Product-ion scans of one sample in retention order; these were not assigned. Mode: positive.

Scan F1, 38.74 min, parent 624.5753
- Very strong (50-100%): 226.951, 308.292, 216.923, 309.298, 158.964
- Strong (20-50%): 325.289, 90.977, 324.284, 307.310, 80.948, 606.564, 325.326, 323.305, 326.325
- Medium (5-20%): 342.319, 341.315, 239.094, 198.956, 307.281, 225.042, 588.559, 306.277

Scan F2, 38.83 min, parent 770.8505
- Very strong (50-100%): 226.951
- Strong (20-50%): 158.964, 90.977
- Medium (5-20%): 362.926
- Weak (0-5%): 294.938, 430.913

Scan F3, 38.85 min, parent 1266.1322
- Very strong (50-100%): 384.326
- Strong (20-50%): 401.354, 385.329, 666.601
- Medium (5-20%): 402.357, 105.070, 131.085, 593.444, 377.673, 653.579, 643.035, 265.829, 90.977, 92.111, 127.910

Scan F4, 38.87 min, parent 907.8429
- Very strong (50-100%): 308.294
- Strong (20-50%): 325.321, 307.311, 589.566
- Medium (5-20%): 226.952
- Weak (0-5%): 158.964, 90.977, 227.955, 571.557

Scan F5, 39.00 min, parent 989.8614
- Very strong (50-100%): 989.861
- Strong (20-50%): 705.589, 689.595
- Weak (0-5%): 494.059, 92.105, 226.952, 660.466, 619.354, 413.193, 365.091, 451.513, 379.729

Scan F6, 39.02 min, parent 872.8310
- Very strong (50-100%): 226.951
- Strong (20-50%): 158.964, 90.977, 430.913, 362.926
- Medium (5-20%): 566.887
- Weak (0-5%): 498.900, 294.938, 89.060, 92.112, 133.086, 227.955

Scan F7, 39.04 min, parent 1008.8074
- Very strong (50-100%): 226.951
- Strong (20-50%): 90.977, 430.914, 362.926, 158.964
- Medium (5-20%): 566.888, 498.900, 294.938
- Weak (0-5%): 702.860, 634.874, 707.594, 477.419, 131.041, 643.904, 460.107, 442.919, 93.022

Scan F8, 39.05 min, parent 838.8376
- Very strong (50-100%): 226.951
- Strong (20-50%): 158.964, 362.926
- Medium (5-20%): 90.977, 430.914, 294.938
- Weak (0-5%): 498.902

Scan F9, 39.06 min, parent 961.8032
- Very strong (50-100%): 961.803
- Strong (20-50%): 661.536
- Medium (5-20%): 226.951, 200.953
- Weak (0-5%): 90.977, 336.928, 158.964, 540.893, 472.898, 696.112, 397.987, 910.101, 323.254, 167.179

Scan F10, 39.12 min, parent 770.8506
- Very strong (50-100%): 226.951
- Strong (20-50%): 158.964, 90.977
- Medium (5-20%): 362.926
- Weak (0-5%): 294.939, 430.912

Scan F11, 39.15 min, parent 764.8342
- Very strong (50-100%): 288.921
- Strong (20-50%): 220.934
- Medium (5-20%): 90.977, 226.951, 158.964
- Weak (0-5%): 424.896, 356.909, 687.782, 225.969, 110.852, 197.968

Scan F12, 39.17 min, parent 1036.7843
- Very strong (50-100%): 288.922
- Strong (20-50%): 424.897
- Medium (5-20%): 220.934, 90.978, 356.908, 571.066, 708.301, 226.951, 474.457, 184.187, 590.704, 158.964, 271.815, 195.890

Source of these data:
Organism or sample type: Homo sapiens
Acquired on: Exactive (Thermo Scientific)
Sample: extract: chloroform/methanol; treatment: untreated control; material: hepatoma cells; strain: HepG2
Title: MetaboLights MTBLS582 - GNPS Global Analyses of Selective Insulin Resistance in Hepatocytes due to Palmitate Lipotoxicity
